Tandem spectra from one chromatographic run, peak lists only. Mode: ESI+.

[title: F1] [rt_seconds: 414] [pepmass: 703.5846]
          idx       Ion m/z    norm. int.
=========================================
            1      140.0747            57
            2      184.0347            59
            3      184.0743          1000
            4      401.0769            46
            5      472.7030            41
            6      540.8198            54
            7      644.0171            92
            8      703.5808           296

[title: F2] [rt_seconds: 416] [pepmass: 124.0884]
          idx       Ion m/z    norm. int.
=========================================
            1       83.0600            80
            2       96.9952            53
            3      124.0874          1000

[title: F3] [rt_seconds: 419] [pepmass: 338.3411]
          idx       Ion m/z    norm. int.
=========================================
            1       83.0860           439
            2      121.0637           404
            3      153.1283           386
            4      184.0495           491
            5      184.0756           368
            6      198.1900           351
            7      221.1112           316
            8      241.2485           368
            9      245.1108           474
           10      265.2847           368
           11      301.1822           281
           12      313.1884           421
           13      321.3209           720
           14      331.2039           368
           15      334.8880           439
           16      338.3402          1000

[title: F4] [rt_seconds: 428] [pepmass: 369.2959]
          idx       Ion m/z    norm. int.
=========================================
            1      116.9688            71
            2      124.9520            71
            3      161.1346            62
            4      163.1446            91
            5      191.0201            79
            6      225.9638            74
            7      249.1967            65
            8      307.2624            68
            9      310.0477            85
           10      323.7254            68
           11      324.2750            62
           12      327.9674           108
           13      332.1216            96
           14      353.3424            85
           15      361.1992            65
           16      367.2591            71
           17      367.3784            65
           18      369.2977          1000

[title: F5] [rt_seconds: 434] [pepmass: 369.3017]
          idx       Ion m/z    norm. int.
=========================================
            1      103.0881            90
            2      116.9707            53
            3      122.0250            56
            4      124.0914            71
            5      207.0576            63
            6      283.2537            71
            7      296.1306            98
            8      303.1935           124
            9      306.2341            63
           10      310.3078            61
           11      323.1473            56
           12      324.3210            90
           13      335.2709           101
           14      337.2004            56
           15      349.0095            85
           16      367.0960            71
           17      367.1636            58
           18      369.2967          1000

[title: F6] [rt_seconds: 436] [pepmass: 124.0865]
          idx       Ion m/z    norm. int.
=========================================
            1       84.9598            65
            2      124.0864          1000

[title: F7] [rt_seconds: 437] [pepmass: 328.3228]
          idx       Ion m/z    norm. int.
=========================================
            1       86.1057            68
            2       95.0871            88
            3       97.0985            91
            4      174.9938            71
            5      184.0695           145
            6      197.0710            64
            7      220.1277            68
            8      266.0526            68
            9      304.1714            64
           10      307.1707            64
           11      310.3032            98
           12      311.2964           145
           13      322.2060            64
           14      326.2238           105
           15      326.2719           118
           16      326.3755            74
           17      328.3229          1000

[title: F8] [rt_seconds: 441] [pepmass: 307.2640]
          idx       Ion m/z    norm. int.
=========================================
            1       81.0606            92
            2       82.0714           104
            3       91.0525            79
            4       95.0883            95
            5       96.0908            92
            6      109.0975            92
            7      135.0827           108
            8      137.0957           108
            9      137.1334            63
           10      143.1078           108
           11      145.0785            66
           12      151.1530           136
           13      179.1843            76
           14      207.1748            76
           15      251.0645            70
           16      305.1575            89
           17      305.2453           114
           18      307.2679          1000

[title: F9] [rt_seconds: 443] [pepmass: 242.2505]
          idx       Ion m/z    norm. int.
=========================================
            1       85.0996            66
            2       90.9729            69
            3      127.1498            99
            4      184.8912            57
            5      186.1112            63
            6      191.1752            69
            7      201.9409            54
            8      229.1022            96
            9      242.2497          1000

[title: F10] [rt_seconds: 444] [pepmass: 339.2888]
          idx       Ion m/z    norm. int.
=========================================
            1      162.9565            40
            2      172.0882            46
            3      184.0788            75
            4      203.0522            36
            5      244.8480            39
            6      264.2727            38
            7      279.9746            29
            8      291.1198            30
            9      337.1057           698
           10      337.1857            52
           11      337.2832            75
           12      339.2848          1000

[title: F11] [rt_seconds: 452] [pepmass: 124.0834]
          idx       Ion m/z    norm. int.
=========================================
            1       78.0328            29
            2       84.0460            43
            3      124.0861          1000

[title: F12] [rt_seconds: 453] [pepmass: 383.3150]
          idx       Ion m/z    norm. int.
=========================================
            1       83.0853           135
            2      116.0721           555
            3      118.0838           142
            4      156.0824           213
            5      179.0558           148
            6      202.0976           245
            7      223.1303           129
            8      268.3118           387
            9      308.2935           142
           10      324.3223           264
           11      325.3307           239
           12      331.2117           142
           13      338.3541           213
           14      341.1093           129
           15      341.1632           219
           16      367.3228           135
           17      381.1547           264
           18      383.3145          1000

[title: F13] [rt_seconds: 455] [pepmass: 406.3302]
          idx       Ion m/z    norm. int.
=========================================
            1       98.9831            72
            2       99.9858            55
            3      120.0805            69
            4      140.0211            61
            5      149.0034            61
            6      151.0387            58
            7      157.1011            72
            8      173.0155            69
            9      200.9531            81
           10      221.1774            63
           11      230.0962            55
           12      269.2285            61
           13      336.0417            72
           14      339.2210           138
           15      340.2274            75
           16      360.2636            58
           17      361.3216            98
           18      406.3259          1000

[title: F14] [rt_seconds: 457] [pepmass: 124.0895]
          idx       Ion m/z    norm. int.
=========================================
            1       83.0630            36
            2       84.0545            70
            3      115.9665            42
            4      124.0859          1000

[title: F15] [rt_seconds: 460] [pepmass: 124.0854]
          idx       Ion m/z    norm. int.
=========================================
            1       83.0612            92
            2      116.9714           130
            3      124.0858          1000

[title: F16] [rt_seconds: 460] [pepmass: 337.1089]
          idx       Ion m/z    norm. int.
=========================================
            1       83.0854            25
            2      115.0923            21
            3      135.1181            31
            4      175.0819            20
            5      181.0775            31
            6      191.8775            28
            7      192.0849            24
            8      213.1868            24
            9      227.0470            33
           10      239.2345            25
           11      296.2857            24
           12      311.9017            26
           13      337.1069          1000

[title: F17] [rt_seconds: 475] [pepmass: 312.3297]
          idx       Ion m/z    norm. int.
=========================================
            1       88.0746            52
            2      135.1210           115
            3      141.1656            75
            4      170.8501            85
            5      207.9655            69
            6      237.1084            62
            7      270.2771           161
            8      272.2941            66
            9      273.1040            52
           10      280.8880            59
           11      286.1765            66
           12      290.9810            62
           13      294.2946            79
           14      300.0258            59
           15      304.9895            59
           16      312.3271          1000

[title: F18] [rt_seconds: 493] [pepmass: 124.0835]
          idx       Ion m/z    norm. int.
=========================================
            1       83.0590            19
            2       84.0423            26
            3      115.9639            29
            4      124.0866          1000

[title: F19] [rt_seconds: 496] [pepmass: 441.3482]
          idx       Ion m/z    norm. int.
=========================================
            1      116.0681            58
            2      124.9990            46
            3      167.0668            38
            4      174.9876            39
            5      184.8893            43
            6      185.0658            44
            7      187.0900            85
            8      201.0622            38
            9      246.9042            39
           10      296.7967            48
           11      324.8071            46
           12      350.4127            41
           13      399.3411            44
           14      413.2374            58
           15      424.3317            63
           16      439.2366            41
           17      439.3957            46
           18      441.3484          1000

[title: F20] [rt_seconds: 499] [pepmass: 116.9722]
          idx       Ion m/z    norm. int.
=========================================
            1       74.9365           504
            2       76.9318           138
            3       92.9440           179
            4       94.9419           211
            5      112.9474           244
            6      116.9699          1000

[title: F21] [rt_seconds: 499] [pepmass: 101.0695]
          idx       Ion m/z    norm. int.
=========================================
            1       98.0056            73
            2       98.5091            70
            3      101.0708          1000

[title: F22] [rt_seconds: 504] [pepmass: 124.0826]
          idx       Ion m/z    norm. int.
=========================================
            1       83.0591          1000
            2       97.0778           571
            3      107.0617           411

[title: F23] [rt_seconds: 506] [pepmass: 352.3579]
          idx       Ion m/z    norm. int.
=========================================
            1      100.0735           204
            2      109.1015           128
            3      149.0663            47
            4      162.9043            58
            5      168.1099            64
            6      184.0753           169
            7      211.2088            82
            8      216.9207           166
            9      238.1292            55
           10      239.2327            58
           11      284.8263            55
           12      302.8120            55
           13      312.8936            55
           14      330.8784           102
           15      333.1665            67
           16      337.2365            58
           17      350.2617            47
           18      352.3551          1000

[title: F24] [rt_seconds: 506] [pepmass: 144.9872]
          idx       Ion m/z    norm. int.
=========================================
            1      121.9658          1000
            2      121.9920            43
            3      123.9626            71
            4      131.9616           105
            5      135.9715            45

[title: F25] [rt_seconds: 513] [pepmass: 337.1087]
          idx       Ion m/z    norm. int.
=========================================
            1       97.1024            51
            2      114.8572            33
            3      158.9623            29
            4      174.0772            53
            5      197.1569            71
            6      214.8719            51
            7      217.1116            42
            8      236.2408            40
            9      247.2091            31
           10      269.1349            91
           11      277.1569            46
           12      280.0886            31
           13      308.9004            37
           14      311.3611            42
           15      335.0738            33
           16      335.1526            64
           17      335.2109            29
           18      337.1057          1000

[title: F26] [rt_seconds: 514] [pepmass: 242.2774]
          idx       Ion m/z    norm. int.
=========================================
            1       85.1004           703
            2      189.8754           433
            3      200.1183          1000
            4      201.9831           729

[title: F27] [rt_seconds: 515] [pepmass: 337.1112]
          idx       Ion m/z    norm. int.
=========================================
            1       80.9459            84
            2      111.1137            86
            3      121.0933            68
            4      128.1108            55
            5      150.0518            50
            6      184.0746            73
            7      308.9002            44
            8      321.2966            68
            9      329.9792            42
           10      335.2033           170
           11      337.1070          1000

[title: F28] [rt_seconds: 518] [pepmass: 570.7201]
          idx       Ion m/z    norm. int.
=========================================
            1       83.0109            82
            2       87.0416            82
            3      115.0757            76
            4      123.1143            84
            5      212.2030            84
            6      220.0942            74
            7      228.8119            74
            8      236.2380            84
            9      251.0031            82
           10      282.2805           184
           11      331.9568            74
           12      340.2931           111
           13      432.8429            92
           14      475.7440            74
           15      517.7367           103
           16      550.4979           103
           17      568.5612           495
           18      570.7147          1000

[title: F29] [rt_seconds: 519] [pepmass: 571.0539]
          idx       Ion m/z    norm. int.
=========================================
            1      121.0997           162
            2      184.8936           281
            3      190.9003           234
            4      211.0199           162
            5      265.2016           156
            6      300.2902           344
            7      339.2873           172
            8      352.7916           203
            9      400.7338           172
           10      426.9528           167
           11      428.9854           156
           12      450.9983           224
           13      530.1689           193
           14      554.8708           156
           15      557.9063           188
           16      568.5648           870
           17      569.2926           167
           18      571.0478          1000

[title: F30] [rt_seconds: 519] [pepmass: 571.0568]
          idx       Ion m/z    norm. int.
=========================================
            1      107.9656            68
            2      117.0924           134
            3      124.0852            78
            4      140.0627            80
            5      140.9597            68
            6      162.9053           138
            7      184.8890           187
            8      282.2840           119
            9      286.2466            66
           10      300.2935           146
           11      302.2175            63
           12      312.3269            80
           13      344.7787            75
           14      551.4951            80
           15      568.5598           180
           16      569.3217            90
           17      569.4490           136
           18      571.0547          1000

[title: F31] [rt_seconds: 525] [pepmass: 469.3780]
          idx       Ion m/z    norm. int.
=========================================
            1      162.9041            83
            2      173.0680            31
            3      184.8917            48
            4      185.8924            39
            5      188.0669            27
            6      195.0729            36
            7      200.9612            27
            8      284.8127           176
            9      298.8066            27
           10      302.8246            77
           11      310.8329            29
           12      312.8205            33
           13      352.0745            29
           14      352.8078           101
           15      415.2826            31
           16      467.3016            35
           17      467.5502            30
           18      469.3780          1000

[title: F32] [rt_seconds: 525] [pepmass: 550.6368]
          idx       Ion m/z    norm. int.
=========================================
            1      127.1415           172
            2      187.9521           157
            3      190.9003           694
            4      216.9037           157
            5      226.9546           224
            6      263.0943           157
            7      284.8140           172
            8      285.8086           179
            9      298.2405           231
           10      298.3449           933
           11      299.3489          1000
           12      300.3675           172
           13      366.8760           187
           14      415.2043           172
           15      471.7428           276
           16      480.9484           209
           17      511.0196           201
           18      529.2905           187

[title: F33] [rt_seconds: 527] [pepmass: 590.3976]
          idx       Ion m/z    norm. int.
=========================================
            1       90.9791            70
            2      168.0454           107
            3      168.0647            81
            4      175.1359            76
            5      258.8977            76
            6      264.2836            86
            7      282.8311            91
            8      284.8134            70
            9      299.2563           104
           10      310.3189            84
           11      332.8592            78
           12      345.1747            78
           13      352.8103            68
           14      587.4367            70
           15      587.5460           961
           16      588.3943            89
           17      588.5620           431
           18      590.4004          1000

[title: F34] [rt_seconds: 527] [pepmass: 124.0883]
          idx       Ion m/z    norm. int.
=========================================
            1       84.0644             8
            2      107.0664             9
            3      124.0866          1000

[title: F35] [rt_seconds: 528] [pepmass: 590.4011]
          idx       Ion m/z    norm. int.
=========================================
            1       90.9773            78
            2      138.0628            70
            3      162.9037           118
            4      248.1694            78
            5      284.8154           225
            6      310.3213            82
            7      352.8032            68
            8      416.7959            68
            9      447.2867            94
           10      456.8485           104
           11      575.1590            68
           12      576.9208            74
           13      585.2347            72
           14      587.5535          1000
           15      588.4041           102
           16      588.4719            72
           17      588.5568           436
           18      590.3997           787

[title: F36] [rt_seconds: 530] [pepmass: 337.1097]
          idx       Ion m/z    norm. int.
=========================================
            1      111.1235           117
            2      132.9865            53
            3      143.0014            97
            4      169.0318            79
            5      175.0643            85
            6      200.8601            94
            7      201.1304            65
            8      242.8456            53
            9      268.9641            47
           10      291.1972           103
           11      298.9706            79
           12      335.1416            70
           13      337.1049          1000

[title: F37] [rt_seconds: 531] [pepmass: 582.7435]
          idx       Ion m/z    norm. int.
=========================================
            1       81.0307           761
            2       99.0707           310
            3      101.0946           257
            4      117.0900           655
            5      155.0063           363
            6      184.8834           611
            7      186.1238          1000
            8      233.1719           274
            9      244.1699           327
           10      280.2635           566
           11      344.8740           274
           12      413.1173           310
           13      422.3832           292
           14      462.3056           257
           15      466.2929           292
           16      508.5746           327
           17      544.0070           319
           18      563.3879           310

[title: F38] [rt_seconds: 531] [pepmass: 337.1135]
          idx       Ion m/z    norm. int.
=========================================
            1       80.9420           807
            2       82.9462           710
            3      117.0488           774
            4      184.9912           742
            5      187.0416          1000
            6      190.9006           774
            7      208.9130           613
            8      233.2143           710
            9      252.8744           645
           10      308.8975           645
           11      317.1889           968
           12      319.2263           742
           13      334.9965           581
           14      335.2198           710

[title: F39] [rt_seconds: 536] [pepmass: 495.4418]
          idx       Ion m/z    norm. int.
=========================================
            1       90.9779            78
            2      158.9646           275
            3      192.9047            62
            4      208.9128            71
            5      226.9501            60
            6      250.2537           129
            7      251.2547            58
            8      263.1505            75
            9      268.2692            67
           10      284.8156           235
           11      347.2757            73
           12      401.3103            69
           13      426.9537            69
           14      452.7714            71
           15      453.3261           133
           16      454.3203            55
           17      478.4598           124
           18      495.4412          1000

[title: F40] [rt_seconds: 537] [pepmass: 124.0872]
          idx       Ion m/z    norm. int.
=========================================
            1       83.0619            13
            2       84.0551             8
            3      115.9617            15
            4      116.9737            12
            5      124.0870          1000

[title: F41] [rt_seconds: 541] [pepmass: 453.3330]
          idx       Ion m/z    norm. int.
=========================================
            1      139.1161           122
            2      150.9284            71
            3      184.8881            81
            4      187.0365           406
            5      188.0415            91
            6      214.2566            98
            7      216.9203           152
            8      222.9793            88
            9      252.8734            91
           10      284.8163           209
           11      286.8118           105
           12      287.1330            74
           13      342.7940           139
           14      406.3646            98
           15      413.0077           101
           16      436.4030           220
           17      436.4384           105
           18      453.3316          1000

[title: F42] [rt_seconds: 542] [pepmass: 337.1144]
          idx       Ion m/z    norm. int.
=========================================
            1      140.9070           742
            2      148.0047           839
            3      167.0378          1000
            4      169.0316           742
            5      184.8926           613
            6      197.0003           516
            7      198.1761           677
            8      225.8854           710
            9      232.1591           548
           10      252.8774           774
           11      254.8615           903
           12      273.9474           742
           13      295.1860           581
           14      335.3989           613

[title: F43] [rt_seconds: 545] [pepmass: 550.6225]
          idx       Ion m/z    norm. int.
=========================================
            1      163.0549           242
            2      184.8956           205
            3      216.9200           267
            4      231.0615           224
            5      251.0909           168
            6      251.1256           162
            7      273.0831           180
            8      279.2294           168
            9      286.9856           155
           10      296.3298           162
           11      298.3460          1000
           12      299.3449           342
           13      336.9884           174
           14      369.8121           199
           15      414.1942           162
           16      446.7129           205
           17      548.1005           162
           18      548.3884           205

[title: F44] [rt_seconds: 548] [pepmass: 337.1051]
          idx       Ion m/z    norm. int.
=========================================
            1      137.1216            53
            2      152.0104           149
            3      163.9061            28
            4      169.0349            79
            5      184.0866            30
            6      197.0746            51
            7      200.9550            33
            8      219.8699            33
            9      281.0930            31
           10      337.1037          1000

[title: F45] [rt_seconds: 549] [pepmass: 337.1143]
          idx       Ion m/z    norm. int.
=========================================
            1       80.9453           291
            2       90.0497           509
            3      128.0253           491
            4      140.0680           327
            5      156.1384           382
            6      169.0138           400
            7      194.0988           291
            8      196.8956           346
            9      242.0962           764
           10      257.0702           491
           11      265.2569           436
           12      266.2391           346
           13      268.0306          1000
           14      269.8752           418
           15      270.8882           327
           16      289.1257           400
           17      296.2849           327
           18      322.3137           436

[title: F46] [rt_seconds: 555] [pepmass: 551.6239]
          idx       Ion m/z    norm. int.
=========================================
            1       83.0480            39
            2      105.0711            43
            3      123.1211            54
            4      143.0849            66
            5      148.9381            49
            6      153.9799            71
            7      184.8857            39
            8      203.1264            58
            9      216.9304           165
           10      284.8154            86
           11      298.3497            58
           12      320.8540            62
           13      352.8051            41
           14      355.2797            90
           15      477.0950            49
           16      504.2074            53
           17      538.5118           109
           18      551.6297          1000

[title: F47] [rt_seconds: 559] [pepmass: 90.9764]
          idx       Ion m/z    norm. int.
=========================================
            1       78.9972          1000
            2       87.9867           784
            3       88.0004           567
            4       89.0019           946

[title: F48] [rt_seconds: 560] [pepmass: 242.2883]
          idx       Ion m/z    norm. int.
=========================================
            1       85.1007           714
            2      118.0648           490
            3      132.0545           592
            4      170.1276           470
            5      184.8876          1000
            6      185.8837           327
            7      189.1580           449
            8      210.8831           327
            9      212.1212           367
           10      227.0672           551

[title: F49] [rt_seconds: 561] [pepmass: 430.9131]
          idx       Ion m/z    norm. int.
=========================================
            1       90.9746           236
            2      109.1023            47
            3      158.9387            82
            4      158.9600           159
            5      165.0875            72
            6      169.0321            50
            7      176.9681            55
            8      190.9004            65
            9      191.1026            52
           10      202.1686            79
           11      226.1038            92
           12      226.9519          1000
           13      265.9697            52
           14      294.9396            57
           15      354.1010            62
           16      428.3182            89
           17      429.2864           196
           18      429.3653           211

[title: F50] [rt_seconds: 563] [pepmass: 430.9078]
          idx       Ion m/z    norm. int.
=========================================
            1       90.9761           558
            2      158.9634           232
            3      165.0956           138
            4      184.8904           185
            5      190.9024            72
            6      202.9692            72
            7      203.1727            72
            8      216.1538           103
            9      220.8641            75
           10      226.9514          1000
           11      238.9481            75
           12      268.8387            72
           13      285.1404            75
           14      294.9729            75
           15      345.0340            88
           16      429.2627           147
           17      429.3152           163
           18      429.3671            94

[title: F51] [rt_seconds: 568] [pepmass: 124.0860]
          idx       Ion m/z    norm. int.
=========================================
            1      115.9659            12
            2      124.0864          1000

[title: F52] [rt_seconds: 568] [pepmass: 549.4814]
          idx       Ion m/z    norm. int.
=========================================
            1      139.0710           252
            2      195.0181           215
            3      239.1794           308
            4      295.9048           290
            5      298.3450           448
            6      299.3477           178
            7      326.3829           168
            8      445.2713           252
            9      449.0457           215
           10      450.3813           206
           11      479.0123           215
           12      479.3592           196
           13      500.4722           196
           14      546.4863          1000
           15      547.2521           262
           16      547.3904           551
           17      547.4995           299
           18      549.4857           421

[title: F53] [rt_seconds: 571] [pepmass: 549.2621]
          idx       Ion m/z    norm. int.
=========================================
            1      141.8739           172
            2      157.1248           198
            3      159.0787           216
            4      164.1181           155
            5      250.2532           164
            6      251.2546           181
            7      298.3518          1000
            8      309.0086           250
            9      489.1969           172
           10      489.3325           181
           11      532.5159           388
           12      546.3806           155
           13      547.3141           147
           14      547.3741           224
           15      547.5369           138

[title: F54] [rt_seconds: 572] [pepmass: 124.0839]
          idx       Ion m/z    norm. int.
=========================================
            1       83.0600            26
            2       84.0462            14
            3       95.0459             8
            4       98.9500            11
            5      100.9475             6
            6      124.0864          1000

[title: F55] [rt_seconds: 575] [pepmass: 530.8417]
          idx       Ion m/z    norm. int.
=========================================
            1       90.9649           141
            2       90.9760           207
            3      123.0824            65
            4      147.0124            90
            5      158.9655           245
            6      173.8850            82
            7      184.1059            65
            8      184.8939           152
            9      226.9506          1000
           10      256.9286            71
           11      267.0155            68
           12      326.8705            68
           13      352.8015            84
           14      362.9290           155
           15      381.0990            71
           16      381.3168            95
           17      508.9915            68
           18      527.8403            71

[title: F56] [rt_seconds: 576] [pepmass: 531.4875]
          idx       Ion m/z    norm. int.
=========================================
            1       87.9772            40
            2       90.9767            87
            3      101.0737            26
            4      158.9641           109
            5      175.1493            29
            6      187.1417            24
            7      226.9520           261
            8      227.0023            35
            9      227.9546            50
           10      228.9534            33
           11      275.2528            33
           12      302.8459            24
           13      306.2737            24
           14      485.9696            27
           15      513.2000            30
           16      528.3988            24
           17      529.2823            24
           18      531.4872          1000

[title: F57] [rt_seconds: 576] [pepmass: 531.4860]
          idx       Ion m/z    norm. int.
=========================================
            1       90.9761            74
            2       95.9086            26
            3      158.9601            30
            4      184.8890            28
            5      190.9026            36
            6      191.0144            23
            7      211.8860            25
            8      226.9509           412
            9      227.9532            41
           10      230.7766            24
           11      294.9412            27
           12      362.9169            24
           13      392.8704            23
           14      396.9379            25
           15      457.2690            24
           16      468.3163            21
           17      517.2429            26
           18      531.4886          1000

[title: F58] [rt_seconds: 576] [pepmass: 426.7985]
          idx       Ion m/z    norm. int.
=========================================
            1       87.9756            63
            2       90.9768          1000
            3       93.0699            95
            4      129.9879            83
            5      134.9995            67
            6      168.9985            60
            7      184.8843            70
            8      189.1670            60
            9      190.9043            57
           10      206.9155            63
           11      213.0065            63
           12      226.9478            63
           13      256.9645            76
           14      258.8905           133
           15      258.9276            98
           16      318.8622            86
           17      385.2551            60
           18      424.9152            60

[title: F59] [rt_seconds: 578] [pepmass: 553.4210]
          idx       Ion m/z    norm. int.
=========================================
            1      158.9702            45
            2      216.9200            80
            3      273.1781            44
            4      298.3494            74
            5      325.2108            81
            6      550.6287          1000
            7      551.6316           631
            8      553.4199           256

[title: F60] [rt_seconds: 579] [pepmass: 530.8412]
          idx       Ion m/z    norm. int.
=========================================
            1       80.9461            49
            2       90.9759           198
            3      106.0304            52
            4      158.9641           218
            5      190.9066            51
            6      191.9107            75
            7      216.9211            84
            8      226.9527          1000
            9      294.9349            52
           10      298.9668            43
           11      318.9932            48
           12      358.9651            59
           13      398.8430            43
           14      490.9802            56
           15      529.0396            43

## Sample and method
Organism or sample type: Homo sapiens
Acquired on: impact
This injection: clinical group: healthy; time: day 12; extract: ethanol-water (9:1); material: feces; method: C18 reverse phase, ESI positive, Maxis Impact HD
Data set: Malawi Legume Study
